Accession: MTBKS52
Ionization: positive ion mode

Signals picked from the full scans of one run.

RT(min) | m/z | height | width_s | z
16.63 | 927.229 | 1.3e1 | 7 | -
16.64 | 578.560 | 5.6e1 | 8 | -
16.64 | 634.625 | 5.4e1 | 8 | -
16.64 | 692.685 | 3.6e1 | 6 | -
16.64 | 563.532 | 3.3e1 | 6 | -
16.64 | 512.499 | 2.8e1 | 5 | -
16.64 | 473.339 | 1.9e1 | 7 | -
16.64 | 463.394 | 8.1e0 | 5 | -
16.65 | 636.632 | 4.9e1 | 8 | 1
16.65 | 621.596 | 4.2e1 | 9 | -
16.65 | 676.665 | 3.6e1 | 7 | -
16.65 | 380.328 | 2.0e1 | 5 | -
16.65 | 457.326 | 1.9e1 | 3 | -
16.65 | 282.225 | 9.1e0 | 5 | -
16.66 | 582.588 | 5.1e1 | 4 | -
16.66 | 688.670 | 3.6e1 | 13 | -
16.66 | 654.601 | 3.0e1 | 8 | -
16.66 | 728.674 | 2.0e1 | 2 | -
16.66 | 569.469 | 1.5e1 | 6 | -
16.66 | 353.292 | 1.1e1 | 3 | -
16.67 | 650.646 | 5.1e1 | 7 | -
16.67 | 102.129 | 3.2e1 | 9 | -
16.67 | 510.495 | 3.0e1 | 5 | -
16.67 | 706.690 | 2.6e1 | 4 | -
16.67 | 520.469 | 2.2e1 | 5 | -
16.67 | 670.619 | 2.1e1 | 9 | -
16.67 | 336.314 | 1.5e1 | 2 | -
16.67 | 712.705 | 1.4e1 | 4 | -
16.67 | 124.087 | 1.0e1 | 4 | -
16.68 | 562.522 | 4.2e1 | 10 | -
16.68 | 525.501 | 2.7e1 | 6 | -
16.68 | 575.527 | 2.6e1 | 7 | -
16.68 | 397.323 | 1.6e1 | 6 | -
16.68 | 715.194 | 1.2e1 | 4 | -
16.68 | 664.666 | 4.8e1 | 9 | -
16.68 | 357.262 | 4.3e1 | 4 | -
16.68 | 401.287 | 3.6e1 | 11 | -
16.68 | 551.532 | 3.5e1 | 5 | -
16.68 | 146.982 | 3.2e1 | 23 | -
16.68 | 406.329 | 3.0e1 | 3 | -
16.69 | 611.623 | 2.3e1 | 6 | -
16.69 | 103.960 | 2.2e1 | 3 | -
16.70 | 620.610 | 5.3e1 | 2 | -
16.70 | 568.568 | 4.9e1 | 8 | -
16.70 | 103.955 | 2.4e1 | 5 | -
16.70 | 422.329 | 2.4e1 | 3 | -
16.71 | 622.618 | 5.5e1 | 3 | -
16.71 | 548.505 | 4.4e1 | 12 | -
16.71 | 558.497 | 1.7e1 | 5 | -
16.71 | 543.434 | 1.7e1 | 5 | -
16.71 | 555.567 | 1.6e1 | 8 | -
16.71 | 484.367 | 1.5e1 | 4 | -
16.71 | 747.577 | 1.3e1 | 4 | -
16.71 | 341.267 | 1.2e1 | 5 | -
16.72 | 783.557 | 4.8e1 | 3 | 1
16.72 | 167.036 | 4.5e1 | 5 | -
16.72 | 357.257 | 4.2e1 | 7 | -
16.72 | 644.600 | 3.4e1 | 5 | -
16.72 | 707.485 | 2.7e1 | 4 | -
16.72 | 718.712 | 1.9e1 | 4 | -
16.72 | 509.470 | 1.6e1 | 5 | -
16.72 | 710.644 | 1.4e1 | 4 | -
16.73 | 632.599 | 4.9e1 | 4 | -
16.73 | 628.561 | 3.2e1 | 4 | -
16.73 | 706.703 | 2.6e1 | 5 | -
16.73 | 465.395 | 1.2e1 | 3 | -
16.73 | 596.600 | 5.0e1 | 5 | -
16.73 | 576.540 | 4.5e1 | 6 | -
16.73 | 672.630 | 3.7e1 | 5 | -
16.73 | 665.675 | 2.9e1 | 6 | -
16.73 | 612.623 | 2.1e1 | 5 | -
16.73 | 136.022 | 1.4e1 | 9 | -
16.73 | 770.726 | 1.1e1 | 3 | -
16.73 | 322.292 | 1.0e1 | 5 | -
16.74 | 589.538 | 3.4e1 | 5 | -
16.74 | 313.242 | 2.9e1 | 3 | -
16.74 | 539.525 | 2.9e1 | 5 | -
16.74 | 570.577 | 1.9e1 | 4 | -
16.74 | 147.932 | 1.3e1 | 5 | -
16.74 | 416.375 | 1.3e1 | 5 | -
16.74 | 105.955 | 9.1e0 | 6 | -
16.75 | 567.563 | 4.3e1 | 3 | -
16.75 | 556.576 | 3.2e1 | 3 | -
16.75 | 600.525 | 3.2e1 | 9 | -
16.75 | 625.204 | 3.1e1 | 6 | -
16.75 | 629.580 | 2.4e1 | 4 | -
16.75 | 523.500 | 2.2e1 | 6 | -
16.75 | 273.164 | 2.0e1 | 5 | -
16.75 | 528.548 | 1.7e1 | 8 | -
16.76 | 552.534 | 4.7e1 | 4 | -
16.76 | 650.636 | 4.5e1 | 4 | -
16.76 | 338.343 | 3.9e1 | 3 | -
16.76 | 524.500 | 3.7e1 | 6 | -
16.76 | 575.503 | 3.1e1 | 3 | -
16.76 | 621.608 | 3.0e1 | 5 | -
16.76 | 509.483 | 2.0e1 | 8 | -
16.76 | 484.378 | 1.9e1 | 7 | -
16.77 | 385.294 | 3.3e1 | 6 | -
16.77 | 587.525 | 3.0e1 | 6 | -
16.77 | 341.259 | 2.1e1 | 4 | -
16.77 | 541.551 | 1.9e1 | 7 | -
16.77 | 304.973 | 1.0e1 | 3 | -
16.78 | 624.193 | 4.5e1 | 4 | -
16.78 | 595.597 | 4.3e1 | 7 | -
16.78 | 577.540 | 3.2e1 | 5 | -
16.78 | 261.143 | 2.4e1 | 4 | -
16.78 | 704.700 | 2.0e1 | 5 | -
16.78 | 380.336 | 1.9e1 | 3 | -
16.79 | 593.577 | 4.7e1 | 6 | -
16.79 | 579.551 | 4.5e1 | 12 | -
16.79 | 619.592 | 4.1e1 | 5 | -
16.79 | 652.663 | 3.8e1 | 11 | -
16.79 | 561.508 | 2.7e1 | 5 | -
16.79 | 728.679 | 1.9e1 | 4 | -
16.79 | 568.560 | 5.5e1 | 3 | -
16.79 | 658.608 | 3.5e1 | 6 | -
16.79 | 445.303 | 2.5e1 | 5 | -
16.79 | 102.127 | 2.4e1 | 4 | -
16.79 | 537.506 | 2.3e1 | 7 | -
16.79 | 698.675 | 1.7e1 | 6 | -
16.79 | 505.441 | 1.2e1 | 3 | -
16.79 | 639.663 | 1.2e1 | 4 | -
16.80 | 610.615 | 5.2e1 | 14 | -
16.80 | 565.536 | 3.8e1 | 10 | -
16.80 | 617.562 | 3.6e1 | 5 | -
16.80 | 574.522 | 3.1e1 | 3 | -
16.80 | 549.511 | 3.0e1 | 7 | -
16.80 | 651.665 | 2.7e1 | 3 | -
16.80 | 529.418 | 2.5e1 | 4 | -
16.80 | 544.472 | 1.4e1 | 4 | -
16.81 | 608.594 | 5.7e1 | 7 | -
16.81 | 624.631 | 5.3e1 | 7 | -
16.81 | 550.527 | 5.2e1 | 14 | -
16.81 | 664.656 | 4.4e1 | 4 | -
16.81 | 609.596 | 4.2e1 | 11 | -
16.81 | 575.515 | 4.1e1 | 4 | -
16.81 | 607.585 | 3.7e1 | 4 | -
16.81 | 602.548 | 3.4e1 | 6 | -
16.81 | 628.552 | 3.3e1 | 4 | -
16.81 | 692.688 | 2.9e1 | 3 | -
16.81 | 520.480 | 2.6e1 | 7 | -
16.81 | 556.450 | 1.9e1 | 5 | -
16.82 | 406.322 | 4.6e1 | 7 | -
16.82 | 357.262 | 4.5e1 | 9 | -
16.82 | 643.590 | 2.7e1 | 8 | -
16.83 | 554.561 | 4.9e1 | 8 | -
16.83 | 538.521 | 4.7e1 | 6 | -
16.83 | 562.530 | 3.9e1 | 10 | -
16.83 | 605.584 | 2.9e1 | 6 | -
16.83 | 494.464 | 2.1e1 | 5 | -
16.83 | 613.515 | 2.0e1 | 6 | -
16.83 | 665.425 | 1.6e1 | 5 | -
16.83 | 495.465 | 1.5e1 | 4 | -
16.83 | 170.099 | 1.3e1 | 9 | -
16.83 | 467.423 | 9.7e0 | 4 | -
16.84 | 619.577 | 3.6e1 | 4 | -
16.84 | 567.564 | 2.7e1 | 3 | -
16.84 | 508.472 | 2.5e1 | 3 | -
16.84 | 229.139 | 1.3e1 | 4 | -
16.84 | 732.551 | 1.2e1 | 3 | -
16.84 | 524.509 | 3.9e1 | 5 | -
16.84 | 633.600 | 3.7e1 | 8 | -
16.84 | 690.679 | 3.6e1 | 9 | -
16.84 | 487.355 | 2.7e1 | 2 | 1
16.84 | 570.473 | 2.3e1 | 7 | -
16.84 | 459.341 | 1.9e1 | 5 | -
16.85 | 648.628 | 4.1e1 | 7 | -
16.85 | 638.635 | 3.9e1 | 5 | -
16.85 | 526.531 | 3.9e1 | 13 | -
16.85 | 587.512 | 3.1e1 | 5 | -
16.85 | 102.130 | 2.5e1 | 14 | -
16.85 | 327.247 | 1.9e1 | 4 | -
16.85 | 228.198 | 9.1e0 | 4 | -
16.86 | 618.585 | 5.5e1 | 11 | -
16.86 | 548.514 | 4.6e1 | 5 | -
16.86 | 688.647 | 3.6e1 | 4 | -
16.86 | 702.662 | 2.8e1 | 4 | -
16.86 | 751.510 | 2.0e1 | 3 | -
16.86 | 513.412 | 1.5e1 | 4 | -
16.87 | 593.570 | 4.2e1 | 8 | -
16.87 | 603.551 | 4.1e1 | 8 | -
16.87 | 642.573 | 3.9e1 | 5 | -
16.87 | 406.332 | 3.7e1 | 8 | -
16.87 | 581.572 | 3.6e1 | 3 | -
16.87 | 551.513 | 3.4e1 | 6 | -
16.87 | 553.542 | 3.3e1 | 15 | -
16.87 | 605.393 | 2.4e1 | 5 | -
16.88 | 602.558 | 5.4e1 | 13 | -
16.88 | 599.504 | 2.9e1 | 3 | -
16.88 | 512.518 | 2.0e1 | 4 | -
16.88 | 694.495 | 1.8e1 | 10 | -
16.89 | 129.989 | 1.8e1 | 14 | -
16.89 | 494.471 | 1.7e1 | 4 | -
16.90 | 650.646 | 5.1e1 | 5 | -
16.90 | 568.571 | 4.7e1 | 8 | -
16.90 | 635.607 | 4.2e1 | 6 | -
16.90 | 676.664 | 3.8e1 | 6 | -
16.90 | 567.551 | 3.6e1 | 6 | -
16.90 | 603.540 | 3.0e1 | 5 | -
16.90 | 656.607 | 2.9e1 | 4 | -
